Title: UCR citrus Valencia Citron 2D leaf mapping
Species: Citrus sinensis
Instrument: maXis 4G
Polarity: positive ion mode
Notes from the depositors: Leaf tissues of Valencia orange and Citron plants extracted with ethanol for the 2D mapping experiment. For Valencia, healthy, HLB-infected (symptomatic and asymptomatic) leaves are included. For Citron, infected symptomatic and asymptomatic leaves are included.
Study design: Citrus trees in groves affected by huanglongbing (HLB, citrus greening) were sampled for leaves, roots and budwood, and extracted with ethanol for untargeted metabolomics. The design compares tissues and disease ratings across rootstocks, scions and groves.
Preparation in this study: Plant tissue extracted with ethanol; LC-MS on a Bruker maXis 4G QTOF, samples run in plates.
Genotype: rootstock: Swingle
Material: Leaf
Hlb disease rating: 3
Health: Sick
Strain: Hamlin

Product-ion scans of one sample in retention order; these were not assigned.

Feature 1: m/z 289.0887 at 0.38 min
<pre>
127.036, 11
143.002, 3
145.103, 2
185.041, 7
187.041, 3
187.075, 3
195.031, 4
203.052, 31
217.021, 3
229.085, 16
230.084, 3
243.099, 4
248.012, 3
251.070, 4
254.044, 2
276.076, 2
286.879, 2
289.088, 100
</pre>

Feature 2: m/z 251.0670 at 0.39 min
<pre>
85.028, 7
97.029, 12
101.060, 9
128.895, 12
132.996, 8
161.034, 14
176.963, 9
177.004, 19
179.010, 9
184.971, 9
199.002, 9
206.030, 8
207.988, 14
220.012, 11
229.045, 8
229.085, 8
234.932, 15
251.071, 100
</pre>

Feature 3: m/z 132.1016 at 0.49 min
<pre>
84.959, 10
86.095, 28
113.063, 6
126.998, 5
132.100, 100
</pre>

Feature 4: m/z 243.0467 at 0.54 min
<pre>
113.020, 18
115.045, 18
117.071, 20
123.064, 23
131.050, 44
138.968, 20
143.053, 14
155.044, 17
175.041, 17
185.985, 14
187.044, 18
189.056, 83
198.998, 20
202.091, 19
226.127, 23
227.068, 23
239.150, 32
243.047, 100
</pre>

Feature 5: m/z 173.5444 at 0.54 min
<pre>
97.027, 5
99.004, 5
122.016, 5
123.007, 9
132.026, 5
140.023, 6
143.000, 10
148.025, 7
150.011, 7
151.932, 5
153.032, 7
162.038, 11
162.201, 7
170.044, 5
170.961, 6
170.998, 9
171.042, 100
171.192, 9
</pre>

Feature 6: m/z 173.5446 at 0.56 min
<pre>
87.031, 3
98.973, 2
104.014, 4
120.027, 3
121.010, 5
128.982, 4
130.029, 4
131.997, 3
133.010, 3
134.035, 4
137.032, 8
142.068, 2
150.012, 14
158.977, 4
162.035, 17
171.005, 5
171.040, 100
172.034, 3
</pre>

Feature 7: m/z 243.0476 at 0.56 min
<pre>
109.100, 20
131.051, 18
132.056, 13
133.063, 13
142.054, 12
164.050, 21
172.966, 19
174.065, 14
187.046, 13
189.054, 100
197.059, 14
200.080, 14
201.058, 29
222.087, 20
229.084, 37
238.005, 16
241.134, 16
243.049, 68
</pre>

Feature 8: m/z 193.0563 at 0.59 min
<pre>
119.017, 8
128.025, 7
136.937, 7
142.041, 9
146.026, 8
149.016, 8
153.032, 9
157.044, 9
158.998, 9
162.034, 21
164.948, 6
170.049, 8
171.009, 13
171.042, 100
172.039, 12
174.047, 8
180.050, 9
182.052, 7
</pre>

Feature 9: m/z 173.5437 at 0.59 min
<pre>
86.031, 5
98.972, 8
110.008, 5
124.992, 6
128.024, 12
132.004, 4
132.025, 5
137.026, 16
139.002, 5
143.003, 5
148.040, 12
149.989, 5
151.028, 5
154.972, 7
157.044, 5
162.036, 52
171.041, 100
172.036, 6
</pre>

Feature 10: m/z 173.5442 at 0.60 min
<pre>
87.044, 6
102.973, 6
112.955, 6
126.989, 5
128.064, 6
129.019, 5
137.025, 7
139.012, 6
142.045, 11
147.046, 9
150.013, 7
162.036, 26
163.956, 6
167.950, 9
168.049, 5
168.191, 9
171.043, 100
171.095, 9
</pre>

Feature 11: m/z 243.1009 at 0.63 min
<pre>
120.026, 22
131.043, 29
132.010, 17
137.972, 18
148.060, 16
155.062, 18
160.035, 19
166.091, 18
175.037, 21
177.054, 28
189.054, 74
190.047, 18
201.063, 18
203.032, 24
218.065, 19
229.085, 35
241.154, 17
243.098, 100
</pre>

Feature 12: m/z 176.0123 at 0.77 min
<pre>
122.019, 53
143.016, 36
150.016, 25
152.946, 29
152.985, 49
156.974, 50
157.955, 25
158.001, 78
166.989, 37
170.000, 26
170.038, 29
172.972, 37
176.010, 100
</pre>

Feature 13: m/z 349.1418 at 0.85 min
<pre>
106.142, 17
125.057, 12
168.935, 13
212.964, 14
221.089, 14
230.251, 14
231.960, 17
248.005, 18
272.941, 13
276.984, 18
289.091, 12
294.773, 18
303.101, 16
306.030, 18
338.982, 13
347.094, 22
347.261, 13
349.137, 100
</pre>

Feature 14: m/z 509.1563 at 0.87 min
<pre>
169.028, 11
251.068, 41
269.078, 16
271.898, 11
281.079, 100
282.086, 19
292.091, 16
292.895, 9
299.074, 18
299.092, 20
317.338, 9
376.025, 10
425.028, 9
427.838, 9
432.011, 8
447.968, 9
452.890, 11
467.017, 9
</pre>

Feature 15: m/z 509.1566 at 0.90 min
<pre>
177.054, 12
216.988, 7
222.994, 6
251.067, 33
252.072, 5
269.064, 8
281.078, 100
282.079, 8
287.998, 5
299.087, 36
312.158, 7
358.397, 6
362.938, 5
392.939, 6
439.960, 6
452.308, 7
472.866, 6
507.068, 6
</pre>

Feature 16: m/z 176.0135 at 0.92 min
<pre>
84.959, 57
111.044, 61
113.963, 49
115.962, 80
116.977, 39
117.951, 49
122.947, 41
127.037, 51
143.030, 67
147.041, 82
152.994, 41
156.964, 55
158.002, 100
159.985, 41
163.009, 69
167.023, 39
168.967, 47
176.010, 94
</pre>

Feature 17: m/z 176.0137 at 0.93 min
<pre>
111.950, 29
115.033, 38
125.001, 92
140.947, 37
144.018, 41
149.072, 22
156.959, 48
158.006, 56
158.897, 37
158.975, 24
159.004, 35
176.017, 100
</pre>

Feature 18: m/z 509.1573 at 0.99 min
<pre>
128.022, 7
185.073, 7
211.902, 7
220.049, 8
251.068, 72
269.074, 16
281.026, 8
281.077, 100
281.119, 10
282.083, 13
290.089, 7
299.032, 7
299.091, 33
333.989, 8
411.459, 7
430.918, 7
445.323, 8
480.916, 8
</pre>

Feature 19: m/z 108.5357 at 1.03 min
<pre>
87.004, 11
96.008, 12
97.515, 7
98.512, 100
100.256, 2
105.014, 7
106.515, 6
</pre>

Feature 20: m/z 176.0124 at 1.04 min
<pre>
84.959, 31
106.991, 29
110.973, 50
116.975, 14
134.949, 28
143.024, 37
143.982, 40
148.977, 45
156.960, 81
158.000, 100
158.968, 27
167.034, 47
170.037, 45
</pre>

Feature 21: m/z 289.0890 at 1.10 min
<pre>
105.035, 10
111.080, 12
116.981, 11
132.986, 10
177.010, 13
212.031, 12
229.086, 54
234.000, 11
243.041, 15
252.065, 10
257.073, 9
266.074, 18
266.996, 17
269.076, 30
275.085, 11
284.959, 11
285.004, 12
289.089, 100
</pre>

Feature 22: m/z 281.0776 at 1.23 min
<pre>
86.098, 16
136.068, 8
147.111, 8
148.030, 13
149.074, 12
153.048, 12
153.128, 9
160.080, 9
166.103, 10
176.062, 9
193.041, 34
200.047, 8
202.951, 10
221.083, 8
234.918, 9
244.116, 10
279.155, 8
281.077, 100
</pre>

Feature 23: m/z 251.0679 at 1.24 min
<pre>
85.026, 5
86.033, 6
94.032, 5
125.102, 9
128.043, 6
159.030, 7
167.972, 5
175.069, 5
194.077, 9
199.930, 6
211.035, 12
219.071, 8
220.041, 6
234.954, 11
235.938, 8
244.002, 9
244.058, 7
251.068, 100
</pre>

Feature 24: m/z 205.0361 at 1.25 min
<pre>
105.032, 3
118.064, 9
130.064, 4
132.080, 15
143.069, 5
144.081, 21
146.059, 46
158.086, 4
159.088, 9
164.161, 3
170.058, 5
171.024, 6
186.074, 4
188.030, 4
188.070, 100
189.071, 13
192.041, 3
205.037, 8
</pre>

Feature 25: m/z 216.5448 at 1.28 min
<pre>
116.985, 11
137.028, 10
158.999, 16
171.023, 47
173.014, 24
173.051, 11
177.005, 34
191.021, 12
193.057, 17
193.771, 13
195.014, 14
195.041, 55
201.010, 11
202.987, 33
204.047, 100
204.078, 21
205.038, 50
214.045, 17
</pre>

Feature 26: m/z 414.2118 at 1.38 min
<pre>
83.052, 2
105.036, 2
121.063, 22
122.070, 3
127.034, 2
136.061, 6
145.048, 3
152.105, 14
153.055, 3
153.109, 4
174.077, 4
177.057, 5
205.084, 2
227.087, 3
396.203, 5
412.091, 3
412.134, 5
414.213, 100
</pre>

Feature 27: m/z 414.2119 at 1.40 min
<pre>
112.074, 10
121.064, 49
127.039, 17
136.063, 43
145.030, 12
152.107, 23
153.110, 11
163.060, 8
167.075, 7
174.075, 34
175.068, 9
177.053, 19
268.182, 8
368.107, 10
396.211, 8
412.099, 20
412.143, 27
414.211, 100
</pre>

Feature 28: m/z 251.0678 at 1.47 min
<pre>
98.973, 18
128.020, 13
129.098, 14
136.991, 13
145.032, 27
175.121, 11
176.080, 13
177.055, 22
179.016, 21
179.055, 12
194.052, 13
195.026, 20
199.059, 12
232.739, 14
234.956, 29
236.108, 14
238.078, 50
251.071, 100
</pre>

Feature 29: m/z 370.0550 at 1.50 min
<pre>
121.099, 7
130.087, 8
145.026, 24
149.058, 7
171.135, 5
174.992, 5
177.008, 8
177.054, 100
178.058, 22
179.007, 5
185.031, 4
197.009, 6
225.087, 4
309.009, 5
327.157, 18
335.012, 8
353.019, 7
353.157, 4
</pre>

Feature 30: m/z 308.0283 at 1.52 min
<pre>
85.026, 13
105.032, 24
146.033, 11
149.059, 12
174.964, 17
175.032, 12
177.054, 100
192.998, 11
229.089, 12
238.060, 13
250.961, 14
259.012, 11
261.074, 12
267.008, 24
285.014, 34
286.062, 15
287.980, 28
305.992, 34
</pre>
